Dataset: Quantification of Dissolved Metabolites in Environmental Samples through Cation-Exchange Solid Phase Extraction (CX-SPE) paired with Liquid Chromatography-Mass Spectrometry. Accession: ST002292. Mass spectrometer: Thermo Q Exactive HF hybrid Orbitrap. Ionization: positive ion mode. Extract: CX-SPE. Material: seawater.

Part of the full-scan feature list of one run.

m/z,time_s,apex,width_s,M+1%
335.986,497,7.3e4,9,-
547.073,497,6.3e4,10,-
126.895,497,5.4e4,9,-
496.119,497,3.8e4,11,-
379.172,497,3.1e4,42,-
411.261,497,2.4e4,60,-
121.029,497,2.4e4,54,-
317.171,497,2.3e4,98,-
130.061,497,2.2e4,13,-
422.203,497,2.0e4,23,-
448.194,497,1.9e4,7,-
196.108,497,1.8e4,9,-
199.127,497,1.7e4,7,-
126.086,497,1.6e4,19,-
212.324,497,1.5e4,14,-
266.173,497,1.5e4,10,-
496.221,497,1.4e4,11,-
214.180,497,1.4e4,17,-
124.898,498,5.4e4,9,-
526.097,498,2.6e4,11,-
143.118,498,2.0e4,43,-
758.161,498,2.0e4,6,-
659.288,498,1.9e4,8,-
326.160,498,1.8e4,21,-
469.705,498,1.4e4,8,-
140.034,499,4.8e4,11,-
284.161,499,1.8e4,9,-
101.108,499,1.7e4,12,-
257.151,500,6.1e4,33,-
548.074,500,3.4e4,9,-
602.662,500,2.6e4,12,-
497.620,500,2.0e4,8,-
132.066,500,1.7e4,11,-
136.076,500,1.6e4,20,-
492.238,500,1.6e4,15,-
127.062,501,2.0e4,8,-
163.087,501,1.8e4,12,-
188.128,501,1.7e4,7,-
133.064,502,3.1e4,24,-
532.721,502,2.4e4,21,-
177.114,502,1.9e4,7,-
227.230,503,2.3e4,8,-
98.061,503,2.0e4,8,-
152.071,503,1.8e4,22,-
316.188,503,1.6e4,11,-
211.868,503,1.5e4,13,-
506.206,504,1.7e4,7,-
131.163,504,1.5e4,7,-
106.053,504,5.5e4,11,-
136.971,504,2.7e4,72,-
174.113,504,1.8e4,26,-
136.022,505,5.8e4,20,-
466.991,505,2.2e4,7,-
158.097,505,1.5e4,9,-
126.078,506,3.0e4,48,-
158.118,506,2.0e4,56,-
175.098,506,1.8e4,10,-
166.059,506,1.3e4,6,-
211.294,507,3.3e4,32,-
79.125,507,2.5e4,9,-
551.710,507,2.3e4,11,-
463.137,507,1.9e4,9,-
170.027,507,1.8e4,7,-
143.082,508,6.7e4,18,-
136.022,508,4.6e4,7,-
128.071,508,2.3e4,38,-
616.264,508,2.0e4,18,-
170.100,508,1.8e4,37,-
141.102,508,1.4e4,10,-
88.113,509,8.0e4,399,-
379.592,509,2.4e4,11,-
427.155,509,2.4e4,27,-
397.398,509,2.1e4,34,-
86.097,509,2.1e4,7,-
245.150,509,2.0e4,10,-
532.439,509,1.9e4,20,-
233.112,509,1.9e4,8,-
146.081,509,1.9e4,9,-
97.065,509,1.9e4,83,-
101.108,509,1.8e4,7,-
232.137,509,1.7e4,24,-
184.108,509,1.6e4,7,-
149.060,509,1.5e4,7,-
212.164,509,1.4e4,10,-
407.050,510,2.2e4,36,-
153.102,510,2.0e4,33,-
284.161,510,2.0e4,23,-
121.076,510,1.9e4,25,-
331.202,510,1.3e4,7,-
138.969,511,3.0e4,80,-
135.044,511,2.2e4,59,-
185.092,511,2.1e4,20,-
245.113,511,2.0e4,16,-
298.176,511,2.0e4,24,-
179.118,511,1.9e4,16,-
108.056,511,1.7e4,6,-
125.130,512,5.6e4,13,-
76.076,512,2.2e4,53,-
551.211,512,2.2e4,23,-
103.956,512,2.1e4,10,-
421.173,512,2.0e4,9,-
84.045,512,2.0e4,8,-
109.102,512,1.9e4,45,-
180.109,512,1.6e4,16,-
452.322,512,1.5e4,8,-
180.984,513,3.2e4,22,-
155.082,513,1.7e4,8,-
211.867,513,1.5e4,7,-
126.086,513,1.5e4,14,-
117.066,514,8.1e4,15,-
127.050,514,4.4e4,17,-
82.053,514,2.2e4,17,-
98.097,514,1.8e4,31,-
215.088,514,1.7e4,20,-
189.020,515,2.1e4,53,-
131.163,515,2.1e4,54,-
315.301,515,2.1e4,31,-
113.046,515,2.0e4,7,-
257.165,515,1.9e4,35,-
148.112,515,1.8e4,8,-
219.047,515,1.6e4,26,-
225.123,515,1.4e4,7,-
540.535,515,1.4e4,7,-
717.127,515,1.3e4,8,-
137.107,516,1.8e4,12,-
88.022,517,2.4e4,65,-
227.228,517,2.2e4,28,-
68.050,517,1.9e4,24,-
98.061,517,1.5e4,15,-
168.065,517,1.4e4,22,-
205.119,517,1.4e4,4,-
138.974,518,5.5e4,24,-
237.076,518,2.6e4,44,-
170.118,518,2.0e4,69,-
188.128,518,1.5e4,7,-
250.178,518,1.5e4,7,-
167.118,518,1.4e4,8,-
224.128,518,1.3e4,8,-
185.129,518,1.3e4,21,-
100.040,519,1.7e4,9,-
580.687,519,3.0e4,46,-
163.087,519,2.3e4,4,-
394.234,519,2.0e4,11,-
229.072,519,1.9e4,7,-
158.096,519,1.7e4,7,-
536.165,519,1.5e4,7,-
106.053,520,5.1e4,8,-
429.198,520,2.2e4,39,-
179.035,521,7.8e4,109,-
136.021,521,5.4e4,12,-
162.113,521,4.2e4,19,-
336.326,521,3.8e4,8,-
272.152,521,2.0e4,21,-
372.961,521,1.5e4,8,-
453.190,521,1.4e4,7,-
161.092,521,1.4e4,8,-
152.057,522,3.8e4,12,-
180.102,522,3.7e4,38,-
245.150,522,1.9e4,17,-
252.025,522,1.8e4,22,-
398.125,522,1.8e4,10,-
211.867,522,1.6e4,9,-
200.112,522,1.3e4,5,-
195.000,523,2.7e4,20,-
174.039,523,2.1e4,7,-
193.010,524,4.4e4,12,-
154.086,524,1.7e4,17,-
189.020,524,1.7e4,4,-
388.124,525,3.1e4,10,-
236.149,525,2.6e4,20,-
349.994,525,2.2e4,26,-
397.580,525,2.0e4,12,-
438.179,525,1.7e4,34,-
352.260,525,1.6e4,9,-
170.027,525,1.5e4,18,-
166.086,526,2.4e4,58,-
160.108,526,2.1e4,51,-
256.059,527,6.9e4,199,-
104.107,527,1.7e4,14,-
227.175,527,1.6e4,14,-
164.107,527,1.6e4,8,-
132.066,527,1.6e4,8,-
149.060,527,1.6e4,8,-
108.056,527,1.4e4,7,-
133.063,528,2.5e4,8,-
78.956,528,2.5e4,73,-
135.017,528,1.7e4,6,-
191.018,528,1.5e4,7,-
106.053,529,5.9e4,22,-
352.047,529,2.9e4,60,-
150.112,529,2.3e4,51,-
209.154,529,2.1e4,83,-
316.188,529,1.7e4,11,-
220.133,529,1.3e4,7,-
448.164,530,3.5e4,45,-
173.092,530,3.0e4,23,-
165.058,530,2.6e4,10,-
224.100,530,2.6e4,95,-
407.050,530,1.8e4,38,-
244.118,530,1.8e4,69,-
175.098,530,1.6e4,10,-
152.071,530,1.6e4,8,-
208.170,530,1.5e4,15,-
212.164,530,1.5e4,7,-
185.129,530,1.5e4,7,-
266.173,530,1.4e4,4,-
183.965,531,4.7e4,10,-
606.141,531,3.2e4,8,-
462.143,531,2.7e4,47,-
173.071,531,1.7e4,27,-
98.061,531,1.7e4,15,-
233.915,531,1.6e4,18,-
335.158,531,1.5e4,5,-
256.107,532,3.0e4,7,-
525.653,532,2.8e4,7,-
257.165,532,2.2e4,12,-
154.097,532,2.0e4,24,-
456.156,533,2.0e4,11,-
122.060,533,1.5e4,5,-
340.619,534,3.7e4,18,-
133.063,534,2.8e4,29,-
371.092,534,2.4e4,80,-
109.102,534,1.9e4,6,-
395.053,534,4.0e4,9,-
181.033,534,3.8e4,77,-
469.705,534,2.4e4,12,-
233.112,534,2.2e4,52,-
146.081,534,2.1e4,18,-
427.155,534,1.9e4,15,-
131.126,534,1.8e4,18,-
532.721,534,1.8e4,13,-
421.049,534,1.7e4,7,-
189.020,535,2.1e4,15,-
217.107,535,2.0e4,53,-
232.137,535,1.9e4,12,-
717.127,535,1.6e4,5,-
141.102,535,1.6e4,15,-
139.098,535,1.5e4,8,-
336.148,535,1.5e4,6,-
340.123,536,6.2e4,37,-
299.160,536,4.0e4,144,-
140.034,536,3.0e4,18,-
176.092,536,2.5e4,85,-
382.201,536,1.8e4,5,-
89.108,536,1.8e4,17,-
101.108,537,1.5e4,15,-
207.124,537,1.5e4,18,-
98.985,537,1.4e4,5,-
275.104,538,2.7e4,50,-
100.087,538,2.0e4,20,-
226.211,538,1.9e4,9,-
137.107,538,1.7e4,23,-
180.109,538,1.5e4,8,-
464.993,539,3.1e4,42,-
182.081,539,3.0e4,21,-
314.018,539,2.9e4,39,-
393.292,539,2.2e4,9,-
463.136,539,2.0e4,13,-
430.022,539,2.0e4,27,-
362.023,539,2.0e4,6,-
180.113,539,1.6e4,18,-
475.143,540,4.7e4,53,-
120.056,540,2.8e4,22,-
136.076,540,2.8e4,61,-
84.081,540,2.1e4,40,-
97.051,540,1.9e4,8,-
195.113,540,1.8e4,17,-
243.134,540,1.6e4,21,-
315.301,540,1.6e4,23,-
211.868,540,1.4e4,10,-
112.062,541,4.1e4,21,-
150.091,541,1.3e4,7,-
236.081,542,5.2e4,113,-
218.936,542,2.3e4,44,-
245.113,542,2.1e4,42,-
120.081,542,2.0e4,50,-
126.086,542,1.6e4,10,-
144.081,542,1.6e4,7,-
121.076,542,1.6e4,20,-
144.928,543,2.7e4,47,-
278.903,543,2.5e4,45,-
179.012,543,2.1e4,7,-
185.165,543,2.1e4,11,-
216.124,543,1.3e4,13,-
237.936,544,2.5e4,7,-
214.180,544,1.5e4,8,-
104.107,546,1.6e4,13,-
504.124,547,6.7e4,25,-
136.022,547,5.8e4,18,-
579.688,547,3.4e4,48,52
154.087,547,2.3e4,26,-
245.096,547,2.2e4,87,-
109.102,547,1.9e4,7,-
616.265,547,1.4e4,10,-
609.666,548,2.2e4,10,-
302.305,548,1.9e4,28,-
108.081,548,1.8e4,16,-
416.373,548,1.5e4,10,-
466.991,549,3.0e4,27,-
608.667,549,2.4e4,5,-
167.093,549,2.2e4,40,-
714.211,549,2.2e4,45,-
208.170,549,1.9e4,22,-
227.175,549,1.7e4,13,-
108.045,549,1.7e4,10,-
108.056,549,1.6e4,14,-
140.107,549,1.6e4,7,-
638.646,549,1.4e4,9,-
170.093,549,1.4e4,5,-
534.100,550,2.3e4,15,-
219.047,550,1.8e4,12,-
76.076,550,1.7e4,14,-
132.056,550,1.6e4,16,-
212.164,551,1.7e4,9,-
224.128,552,6.5e4,13,-
456.537,552,3.4e4,12,-
133.064,552,2.8e4,23,-
293.039,552,2.8e4,20,-
308.010,552,2.7e4,17,-
289.176,552,2.4e4,46,-
138.907,552,1.9e4,9,-
139.098,552,1.7e4,12,-
97.065,552,1.6e4,5,-
505.120,552,8.4e4,21,-
409.950,552,6.6e4,13,-
368.601,552,6.1e4,17,51
398.578,552,5.3e4,17,-
467.909,552,3.4e4,9,-
474.646,552,3.3e4,94,-
126.078,552,3.0e4,25,-
384.221,552,2.9e4,45,-
96.922,552,2.8e4,11,-
102.055,552,2.7e4,62,-
127.050,552,2.5e4,20,-
98.985,552,2.4e4,55,-
504.623,552,2.1e4,21,-
525.868,552,2.0e4,10,-
148.112,552,1.9e4,45,-
503.625,552,1.9e4,22,-
220.133,552,1.9e4,26,-
111.081,552,1.7e4,10,-
170.027,552,1.7e4,23,-
159.031,552,1.6e4,29,-
318.300,552,1.5e4,8,-
255.021,552,1.4e4,10,-
183.102,552,1.3e4,7,-
561.082,553,8.1e4,17,-
563.080,553,6.7e4,16,-
397.580,553,5.5e4,16,-
106.053,553,5.2e4,19,-
427.558,553,4.4e4,10,-
532.103,553,3.5e4,17,-
426.559,553,3.5e4,17,-
485.516,553,3.1e4,10,-
448.194,553,2.8e4,45,-
457.536,553,2.4e4,7,-
198.186,553,1.8e4,6,-
213.060,553,1.8e4,9,-
312.041,553,1.7e4,9,-
247.166,553,1.4e4,8,-
369.599,554,3.0e4,36,-
465.912,554,2.5e4,12,-
353.207,554,2.1e4,15,-
514.496,554,1.9e4,5,-
89.035,554,1.7e4,9,-
224.092,554,1.7e4,17,-
486.515,555,3.2e4,9,-
619.041,555,2.9e4,15,-
411.947,555,2.3e4,10,-
353.988,555,2.1e4,10,-
505.221,555,2.0e4,29,-
118.111,555,1.9e4,14,-
217.089,555,1.8e4,26,-
130.061,555,1.7e4,10,-
161.096,555,1.6e4,4,-
329.171,555,1.5e4,10,-
156.138,555,1.4e4,10,-
105.045,556,8.6e4,23,-
407.953,556,5.9e4,13,-
334.203,556,4.2e4,10,-
562.082,556,3.5e4,17,-
533.102,556,3.1e4,16,-
455.539,556,2.8e4,13,-
166.053,556,2.6e4,17,-
98.097,556,1.9e4,24,-
269.035,556,1.7e4,13,-
101.108,556,1.5e4,7,-
621.038,557,3.9e4,14,-
195.113,557,2.2e4,23,-
398.082,557,2.2e4,8,-
76.103,558,5.5e4,10,-
373.095,558,2.5e4,9,-
229.199,558,2.3e4,26,-
75.097,558,1.9e4,10,-
162.103,558,1.8e4,35,-
592.059,559,1.9e4,6,-
217.107,559,1.6e4,12,-
96.058,559,1.6e4,12,-
431.148,560,2.8e4,7,-
131.126,560,1.9e4,16,-
